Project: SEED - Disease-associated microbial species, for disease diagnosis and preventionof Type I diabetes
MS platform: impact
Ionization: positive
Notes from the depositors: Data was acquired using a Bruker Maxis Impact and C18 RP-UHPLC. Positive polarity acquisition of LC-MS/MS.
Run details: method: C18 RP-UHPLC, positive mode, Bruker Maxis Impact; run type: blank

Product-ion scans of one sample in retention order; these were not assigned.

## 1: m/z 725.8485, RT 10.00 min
157.107 (0.85)
158.965 (0.73)
226.955 (0.99)
244.175 (0.91)
262.259 (1.17)
351.230 (0.70)
380.246 (0.96)
409.273 (1.16)
438.297 (1.12)
438.801 (0.75)
447.306 (0.97)
467.310 (1.24)
467.821 (0.74)
496.342 (0.91)
583.401 (0.76)
722.504 (0.79)
722.556 (0.90)
722.979 (0.86)
723.507 (1.25)
723.568 (1.42)
723.994 (0.72)
725.847 (100.00)

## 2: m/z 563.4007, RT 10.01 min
90.978 (3.15)
117.092 (3.74)
158.967 (12.55)
226.955 (21.13)
313.206 (4.47)
331.216 (5.25)
351.228 (3.92)
380.252 (6.74)
389.255 (6.48)
409.275 (4.68)
409.776 (3.05)
429.337 (5.27)
438.298 (5.38)
447.302 (7.40)
467.319 (5.99)
505.347 (5.22)
525.365 (3.16)
561.423 (100.00)

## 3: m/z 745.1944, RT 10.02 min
245.230 (1.29)
250.258 (2.72)
262.258 (17.29)
263.261 (2.71)
280.269 (3.31)
438.296 (1.62)
467.319 (1.14)
496.337 (1.35)
532.515 (1.28)
544.520 (4.49)
545.523 (2.47)
562.532 (3.72)
563.533 (1.23)
725.514 (4.52)
725.593 (1.14)
725.847 (3.95)
726.176 (3.66)
726.522 (1.64)
741.584 (1.06)
742.518 (1.04)
743.518 (1.84)
745.196 (100.00)

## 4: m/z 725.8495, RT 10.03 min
117.093 (1.00)
157.104 (1.17)
157.125 (1.01)
186.127 (1.35)
226.954 (0.80)
262.258 (0.84)
389.258 (0.84)
409.779 (0.89)
438.298 (1.30)
447.298 (1.61)
467.333 (1.41)
496.346 (1.09)
497.343 (0.81)
563.384 (0.99)
621.425 (0.76)
720.948 (0.75)
722.479 (1.12)
722.529 (1.54)
723.505 (1.33)
723.573 (1.57)
724.020 (0.90)
725.847 (100.00)

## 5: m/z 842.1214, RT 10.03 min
117.092 (71.78)
157.106 (30.18)
157.126 (28.56)
175.135 (59.08)
186.128 (53.91)
215.149 (34.62)
226.955 (53.52)
233.179 (36.47)
389.259 (79.83)
447.302 (96.24)
505.347 (100.00)
563.390 (95.41)
564.393 (32.89)
621.431 (91.50)
622.431 (40.28)
679.477 (92.68)
680.478 (38.26)
737.515 (66.36)
738.523 (41.26)
795.558 (65.97)
796.560 (31.62)
839.592 (34.86)

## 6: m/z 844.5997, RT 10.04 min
447.301 (0.54)
505.343 (0.51)
563.386 (0.53)
679.471 (0.58)
844.600 (100.00)

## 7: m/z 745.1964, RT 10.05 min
226.956 (0.81)
250.257 (1.14)
262.257 (5.99)
263.263 (1.55)
409.272 (0.96)
438.299 (1.14)
447.296 (0.91)
467.318 (1.14)
496.338 (1.50)
505.347 (0.97)
525.362 (1.01)
544.515 (1.64)
562.530 (1.20)
679.472 (1.39)
725.516 (2.84)
725.847 (3.61)
726.179 (1.54)
726.521 (1.05)
737.520 (0.92)
742.525 (1.01)
743.521 (1.56)
745.195 (100.00)

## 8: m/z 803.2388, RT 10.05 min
117.093 (0.80)
175.134 (0.67)
186.127 (0.70)
226.958 (0.81)
342.228 (0.64)
380.254 (0.75)
389.257 (0.97)
438.300 (1.36)
467.320 (1.37)
496.337 (1.23)
525.361 (0.90)
525.869 (0.68)
554.383 (1.01)
612.429 (0.64)
744.863 (1.02)
745.197 (1.09)
745.530 (0.87)
795.563 (0.64)
800.553 (1.79)
801.060 (0.74)
801.558 (2.02)
803.239 (100.00)

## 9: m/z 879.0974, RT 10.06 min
843.592 (8.34)
844.097 (8.00)
844.600 (100.00)
845.102 (81.88)
845.603 (43.63)
846.106 (18.48)
846.606 (6.15)

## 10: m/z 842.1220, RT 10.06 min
117.093 (79.64)
157.107 (41.19)
157.124 (27.34)
175.136 (52.64)
186.128 (60.16)
215.150 (28.56)
226.956 (30.18)
331.217 (32.18)
389.257 (63.92)
447.302 (97.22)
505.345 (100.00)
506.351 (25.44)
563.387 (77.49)
564.388 (32.23)
621.431 (69.82)
622.438 (27.00)
679.474 (89.99)
680.478 (32.18)
737.517 (79.79)
795.558 (52.10)
839.589 (28.96)
842.131 (25.44)

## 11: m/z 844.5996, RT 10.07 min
447.301 (0.52)
505.344 (0.58)
563.388 (0.55)
621.431 (0.53)
679.471 (0.51)
844.600 (100.00)

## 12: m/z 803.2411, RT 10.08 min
175.138 (0.81)
186.130 (0.82)
226.955 (1.50)
380.255 (0.92)
409.275 (1.09)
438.298 (1.10)
438.792 (0.69)
447.298 (0.88)
467.318 (0.72)
496.340 (1.34)
525.366 (1.66)
554.378 (1.09)
612.425 (0.82)
679.467 (0.69)
744.861 (1.56)
745.197 (1.91)
795.564 (0.75)
800.554 (1.23)
801.060 (1.07)
801.517 (0.93)
801.569 (2.14)
803.239 (100.00)

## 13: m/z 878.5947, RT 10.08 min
843.592 (8.95)
844.097 (7.42)
844.600 (100.00)
845.101 (90.87)
845.604 (51.03)
846.107 (19.81)
846.608 (5.82)

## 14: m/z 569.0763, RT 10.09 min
90.979 (24.83)
158.967 (60.50)
175.138 (6.93)
226.956 (100.00)
331.214 (7.89)
389.257 (18.03)
447.299 (19.58)
503.326 (6.22)
505.345 (14.73)
563.387 (16.77)
566.401 (29.17)
566.900 (19.82)
566.951 (6.81)
567.405 (7.14)

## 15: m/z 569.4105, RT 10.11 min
90.978 (15.04)
158.967 (50.88)
226.956 (100.00)
389.258 (12.40)
447.306 (16.49)
467.322 (5.76)
505.343 (11.68)
563.382 (12.40)
566.341 (6.87)
566.402 (26.68)
566.905 (21.52)
567.403 (11.83)

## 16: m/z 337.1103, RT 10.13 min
335.192 (10.90)
337.111 (100.00)

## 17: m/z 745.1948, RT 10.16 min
226.957 (0.51)
380.253 (0.96)
409.277 (0.80)
438.292 (0.93)
447.299 (0.62)
467.318 (1.03)
467.818 (0.53)
496.337 (0.92)
496.843 (0.56)
525.360 (0.97)
554.884 (0.56)
621.426 (0.74)
679.477 (0.65)
725.510 (0.56)
725.849 (0.62)
737.515 (0.64)
742.530 (0.83)
743.522 (0.97)
745.194 (100.00)

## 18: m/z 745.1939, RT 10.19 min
117.093 (0.53)
380.251 (0.62)
409.276 (0.97)
438.295 (1.24)
447.301 (0.73)
467.318 (1.22)
467.816 (0.51)
496.339 (1.11)
496.839 (0.58)
505.343 (0.58)
525.359 (0.62)
525.858 (0.53)
554.380 (0.64)
554.885 (0.59)
621.429 (0.55)
679.468 (0.60)
725.514 (0.58)
725.844 (0.71)
726.182 (0.71)
737.510 (0.62)
743.522 (0.58)
745.194 (100.00)

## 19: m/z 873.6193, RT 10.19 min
117.094 (0.55)
447.300 (0.89)
505.346 (0.76)
563.385 (0.64)
621.428 (0.69)
679.466 (0.66)
737.522 (0.56)
844.596 (1.55)
845.099 (1.13)
873.620 (100.00)

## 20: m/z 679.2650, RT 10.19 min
226.955 (3.64)
337.111 (47.95)
338.116 (12.66)
365.142 (100.00)
366.146 (27.76)
367.144 (3.91)
676.478 (7.51)
676.981 (3.21)
677.477 (10.06)

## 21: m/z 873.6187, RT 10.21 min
117.093 (0.51)
447.300 (0.65)
505.344 (0.67)
563.384 (0.59)
621.430 (0.52)
679.470 (0.62)
737.514 (0.50)
873.619 (100.00)

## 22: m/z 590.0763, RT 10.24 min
447.302 (0.53)
590.076 (100.00)

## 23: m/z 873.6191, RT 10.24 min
389.258 (0.54)
447.301 (0.62)
505.343 (0.58)
563.385 (0.51)
621.427 (0.69)
679.473 (0.58)
873.620 (100.00)

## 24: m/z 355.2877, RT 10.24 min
80.950 (4.49)
90.978 (10.88)
158.969 (4.65)
226.955 (3.39)
353.271 (3.15)
355.289 (100.00)

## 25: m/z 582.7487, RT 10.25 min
117.093 (33.01)
175.136 (32.74)
313.209 (29.96)
331.215 (41.77)
351.231 (39.79)
371.253 (28.78)
380.253 (64.36)
380.755 (26.73)
389.257 (90.77)
409.274 (84.42)
409.776 (35.45)
429.287 (26.46)
438.296 (55.18)
438.799 (31.42)
447.299 (100.00)
467.318 (43.82)
496.341 (31.81)
496.839 (34.72)
505.345 (59.52)
580.061 (41.72)
580.396 (51.46)
580.730 (31.54)

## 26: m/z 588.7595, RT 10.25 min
313.201 (44.21)
331.213 (35.50)
380.250 (33.50)
389.258 (91.02)
409.272 (60.13)
438.298 (41.08)
447.302 (90.17)
467.313 (44.57)
496.343 (34.86)
505.343 (60.41)
563.385 (100.00)
585.208 (34.25)

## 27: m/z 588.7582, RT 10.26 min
117.094 (29.15)
313.202 (35.65)
331.210 (42.68)
380.251 (40.91)
389.257 (90.01)
409.274 (45.64)
438.297 (32.24)
447.300 (90.54)
467.313 (36.42)
496.338 (30.26)
505.343 (100.00)
563.386 (92.76)

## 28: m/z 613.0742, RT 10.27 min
589.406 (9.15)
589.740 (12.35)
590.077 (100.00)
590.411 (96.44)
590.746 (59.67)
591.080 (27.17)
591.414 (6.73)
591.752 (3.63)

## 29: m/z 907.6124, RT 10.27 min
872.612 (7.08)
873.118 (7.14)
873.619 (100.00)
874.121 (88.13)
874.624 (50.68)
875.126 (22.73)
875.626 (6.57)

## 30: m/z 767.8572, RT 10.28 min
226.955 (12.12)
362.931 (3.31)
744.859 (100.00)
745.193 (93.99)
745.529 (70.65)
745.863 (39.84)
746.200 (17.38)
746.525 (7.07)
764.203 (7.18)
764.541 (5.94)
764.880 (3.91)

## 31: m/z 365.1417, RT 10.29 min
90.979 (50.44)
158.967 (35.55)
226.954 (13.94)
243.102 (10.02)
363.214 (3.29)
365.142 (100.00)

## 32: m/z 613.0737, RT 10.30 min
317.175 (3.11)
589.408 (7.67)
589.736 (6.58)
590.077 (98.93)
590.411 (100.00)
590.744 (56.88)
591.080 (32.59)
591.417 (9.25)
591.744 (3.41)
609.428 (4.66)
609.759 (10.69)
610.092 (10.43)
610.431 (6.52)

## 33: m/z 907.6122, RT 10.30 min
872.610 (6.60)
873.112 (4.80)
873.619 (100.00)
874.121 (95.36)
874.623 (53.42)
875.126 (21.00)
875.625 (6.03)

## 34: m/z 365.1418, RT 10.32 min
90.979 (61.18)
105.038 (3.06)
158.966 (35.84)
226.955 (10.88)
243.106 (5.55)
363.215 (3.02)
365.141 (100.00)

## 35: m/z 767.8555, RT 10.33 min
226.955 (12.45)
362.932 (3.12)
744.858 (96.83)
745.194 (100.00)
745.528 (61.04)
745.860 (34.03)
746.196 (18.71)
746.532 (6.23)
764.202 (6.89)
764.546 (9.03)
764.874 (4.03)

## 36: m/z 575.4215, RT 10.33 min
108.089 (2.18)
117.091 (4.11)
129.991 (3.09)
157.125 (3.78)
158.966 (4.01)
175.138 (2.66)
197.977 (2.41)
216.930 (2.54)
226.956 (3.75)
261.111 (2.82)
261.149 (52.44)
262.153 (6.14)
337.109 (4.41)
389.258 (2.28)
411.368 (2.26)
447.300 (2.84)
573.172 (3.50)
573.353 (10.55)
573.405 (14.33)
573.459 (38.21)
573.862 (3.30)
575.422 (100.00)

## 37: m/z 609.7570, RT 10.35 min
158.966 (1.41)
226.953 (2.03)
505.349 (1.47)
589.399 (1.55)
589.730 (1.17)
590.076 (37.84)
590.412 (28.45)
590.745 (14.45)
591.083 (4.18)
606.445 (1.37)
607.462 (1.55)
607.922 (6.66)
608.078 (4.12)
608.174 (9.42)
609.758 (100.00)

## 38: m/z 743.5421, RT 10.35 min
157.107 (31.76)
175.134 (33.13)
226.956 (31.52)
380.249 (38.67)
380.757 (34.86)
389.257 (49.95)
409.274 (50.73)
438.297 (60.89)
447.298 (41.09)
467.318 (100.00)
467.820 (39.82)
496.340 (62.35)
496.840 (30.83)
505.342 (39.48)
525.358 (68.26)
554.382 (46.95)
563.391 (36.01)
583.407 (36.47)
621.429 (44.41)
679.469 (51.81)
737.515 (65.04)
741.533 (32.69)

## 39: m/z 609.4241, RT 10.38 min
226.954 (0.57)
389.255 (0.61)
447.297 (0.73)
505.342 (0.93)
590.074 (4.20)
590.409 (3.70)
590.742 (2.14)
591.074 (0.71)
607.416 (0.54)
609.424 (100.00)

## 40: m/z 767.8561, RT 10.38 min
226.954 (10.95)
744.859 (97.56)
745.192 (100.00)
745.528 (72.66)
745.859 (37.30)
746.194 (15.62)
746.532 (6.40)
764.203 (12.62)
764.542 (15.48)
764.875 (10.47)
765.211 (4.67)
765.532 (3.78)

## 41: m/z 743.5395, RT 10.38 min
175.135 (64.16)
226.955 (51.81)
380.255 (95.95)
389.261 (75.24)
409.275 (83.54)
409.775 (52.10)
438.292 (80.13)
447.299 (77.69)
467.318 (100.00)
467.822 (60.60)
496.335 (91.36)
496.841 (73.14)
505.340 (71.97)
525.359 (78.66)
554.383 (68.55)
563.396 (57.47)
621.429 (43.82)
679.468 (56.84)
737.512 (91.55)
740.165 (46.75)
741.517 (44.63)
743.540 (54.54)

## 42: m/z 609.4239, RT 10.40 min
590.078 (1.39)
590.412 (0.95)
607.924 (0.97)
609.423 (100.00)

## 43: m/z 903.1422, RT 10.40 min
117.092 (0.59)
226.955 (1.29)
362.934 (0.72)
389.257 (0.79)
505.346 (0.63)
563.381 (0.66)
679.476 (0.89)
745.529 (0.69)
873.622 (6.49)
874.122 (5.27)
874.631 (2.24)
901.112 (0.89)
901.473 (0.78)
901.632 (17.66)
903.142 (100.00)

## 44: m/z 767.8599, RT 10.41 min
226.954 (8.29)
362.932 (3.06)
744.859 (90.87)
745.194 (100.00)
745.528 (68.21)
745.863 (32.57)
746.198 (16.31)
746.527 (6.34)
764.204 (14.92)
764.538 (19.13)
764.877 (11.67)
765.208 (5.29)

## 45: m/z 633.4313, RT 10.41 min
90.978 (6.83)
158.967 (16.99)
226.955 (34.33)
608.751 (16.17)
609.087 (16.25)
609.331 (3.16)
609.425 (100.00)
609.758 (83.94)
610.093 (38.21)
610.427 (15.81)
610.770 (3.98)
631.478 (6.05)
633.434 (57.76)

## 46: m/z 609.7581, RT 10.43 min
389.254 (0.60)
409.275 (0.54)
607.924 (0.54)
608.081 (0.58)
608.174 (0.87)
609.758 (100.00)

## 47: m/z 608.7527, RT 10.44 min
117.091 (1.22)
175.134 (1.11)
226.954 (1.30)
371.244 (1.01)
380.253 (1.36)
389.255 (2.34)
409.274 (1.63)
438.296 (1.39)
447.299 (2.65)
467.316 (1.87)
496.340 (1.60)
505.340 (2.82)
563.382 (1.72)
604.485 (0.98)
608.752 (100.00)

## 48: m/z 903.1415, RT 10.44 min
175.135 (0.57)
447.301 (0.73)
505.340 (0.59)
679.474 (0.68)
737.512 (0.59)
873.619 (0.77)
874.121 (0.70)
901.632 (14.87)
903.142 (100.00)

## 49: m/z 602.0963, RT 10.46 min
117.092 (29.96)
313.202 (19.57)
315.164 (17.70)
331.214 (17.41)
343.229 (18.63)
351.233 (32.15)
371.248 (21.12)
380.251 (43.80)
389.258 (40.14)
409.273 (48.51)
409.774 (18.44)
438.296 (62.01)
438.797 (23.86)
447.300 (62.30)
467.317 (38.31)
496.340 (29.54)
496.840 (18.59)
505.344 (24.98)
599.410 (67.43)
599.743 (100.00)
600.080 (35.86)
600.422 (27.03)

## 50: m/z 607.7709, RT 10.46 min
117.092 (44.26)
331.216 (29.91)
380.254 (58.98)
389.256 (93.41)
409.277 (52.64)
438.297 (45.73)
447.298 (100.00)
467.318 (61.87)
467.821 (35.94)
496.334 (45.14)
505.343 (91.94)
563.385 (73.78)
605.451 (40.50)

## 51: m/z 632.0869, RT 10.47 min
158.966 (5.62)
226.955 (9.66)
608.753 (9.30)
609.087 (7.78)
609.423 (89.26)
609.759 (100.00)
610.093 (57.91)
610.429 (25.95)
610.763 (7.64)

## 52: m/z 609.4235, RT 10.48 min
608.751 (7.76)
609.086 (7.85)
609.423 (94.34)
609.758 (100.00)

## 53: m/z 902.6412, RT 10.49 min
447.300 (0.53)
505.344 (0.53)
563.386 (0.61)
621.427 (0.51)
737.517 (0.56)
795.560 (0.51)
902.640 (100.00)

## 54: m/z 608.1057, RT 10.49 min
331.214 (31.10)
371.249 (34.20)
389.257 (87.65)
409.272 (42.29)
409.775 (32.67)
438.294 (69.19)
438.804 (30.69)
447.301 (100.00)
448.305 (31.88)
496.336 (50.20)
505.343 (84.28)
525.358 (44.09)
563.385 (90.04)

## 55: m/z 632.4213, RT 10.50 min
158.967 (5.20)
226.954 (12.36)
608.746 (8.36)
609.084 (8.62)
609.424 (97.56)
609.757 (100.00)
610.093 (61.43)
610.427 (28.32)
610.762 (9.63)
629.105 (3.77)
629.446 (3.14)

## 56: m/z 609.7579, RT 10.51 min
608.751 (6.96)
609.086 (6.10)
609.423 (97.22)
609.758 (100.00)
610.092 (62.40)

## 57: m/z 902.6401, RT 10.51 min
447.298 (0.55)
563.385 (0.63)
621.430 (0.53)
679.474 (0.66)
737.513 (0.59)
902.640 (100.00)

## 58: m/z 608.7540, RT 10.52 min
331.214 (2.66)
351.230 (3.31)
380.251 (3.87)
389.257 (6.74)
409.274 (3.64)
438.295 (3.51)
447.299 (7.34)
467.320 (3.78)
496.341 (3.07)
505.341 (5.79)
563.385 (7.31)
564.383 (2.55)
608.751 (100.00)

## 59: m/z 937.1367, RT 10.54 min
901.629 (4.27)
902.133 (3.02)
902.640 (100.00)
903.142 (89.75)
903.644 (52.29)
904.144 (21.98)
904.648 (7.31)

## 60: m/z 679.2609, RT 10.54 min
337.111 (42.31)
338.113 (7.89)
365.141 (100.00)
366.146 (21.45)
367.148 (4.76)
609.428 (4.12)
609.757 (4.35)
676.480 (3.70)
677.117 (3.23)
677.472 (6.51)
677.543 (3.52)

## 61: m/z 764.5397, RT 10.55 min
216.925 (4.75)
226.955 (10.36)
744.858 (98.14)
745.096 (3.52)
745.192 (100.00)
745.527 (64.94)
745.861 (32.96)
746.203 (10.89)
746.534 (3.44)
761.543 (3.16)
764.540 (98.34)

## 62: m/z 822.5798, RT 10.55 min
158.966 (1.40)
216.921 (0.88)
226.954 (2.66)
247.833 (0.94)
409.279 (0.98)
447.294 (1.07)
467.319 (0.96)
496.343 (1.20)
496.851 (1.19)
525.360 (1.53)
554.387 (1.03)
744.862 (1.07)
745.194 (1.81)
764.545 (0.95)
802.900 (6.18)
803.239 (7.86)
803.578 (5.22)
803.906 (2.50)
804.238 (0.99)
819.609 (1.14)
820.164 (0.96)
822.585 (100.00)

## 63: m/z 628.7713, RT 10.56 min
317.177 (25.56)
318.179 (5.78)
609.423 (100.00)
609.758 (93.16)
610.092 (44.68)
610.426 (15.34)
610.757 (3.30)
628.771 (88.62)
